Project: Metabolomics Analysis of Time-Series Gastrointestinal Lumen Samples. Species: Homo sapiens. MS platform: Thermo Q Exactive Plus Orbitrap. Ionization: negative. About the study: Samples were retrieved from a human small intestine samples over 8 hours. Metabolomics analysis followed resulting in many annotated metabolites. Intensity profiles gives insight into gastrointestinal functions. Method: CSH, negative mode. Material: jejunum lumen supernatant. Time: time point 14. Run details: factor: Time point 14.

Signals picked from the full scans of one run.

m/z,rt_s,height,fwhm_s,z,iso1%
418.911,321,1.1e5,11,-,-
381.008,321,1.1e5,5,-,-
486.899,322,1.1e5,3,-,-
212.020,322,8.8e5,4,-,-
212.096,322,2.9e5,13,-,-
798.601,322,3.3e5,5,-,-
116.971,322,1.8e5,19,-,-
799.603,323,1.6e5,4,-,-
148.112,323,1.4e5,4,-,-
127.000,324,9.9e5,21,-,-
381.372,324,2.2e5,3,1,23
344.929,324,1.6e5,3,-,-
394.262,324,1.5e5,2,-,-
227.201,324,1.3e5,5,-,-
433.334,324,4.1e5,5,1,28
464.329,324,3.8e5,6,-,-
344.134,324,2.5e5,4,-,-
284.267,324,1.7e5,10,-,-
370.243,324,1.6e5,8,-,-
359.152,324,1.4e5,4,-,-
226.090,324,1.3e5,6,-,-
293.175,324,4.5e5,5,1,20
449.311,324,3.8e5,6,1,45
378.275,324,3.5e5,5,-,-
166.031,324,2.5e5,10,-,-
325.183,324,2.4e5,8,-,-
419.318,324,2.3e5,6,1,23
298.129,324,2.2e5,3,-,-
393.283,324,2.1e5,6,-,-
577.413,324,1.6e5,3,1,28
862.606,324,1.6e5,4,-,-
212.100,324,1.5e5,4,-,-
316.103,324,1.3e5,5,-,-
276.942,324,1.0e5,8,-,-
445.353,325,2.4e5,5,1,24
230.048,325,2.0e5,5,-,-
137.026,325,1.8e5,6,-,-
215.081,325,1.4e5,4,-,-
146.023,325,1.1e5,3,-,-
220.019,326,1.8e5,7,-,-
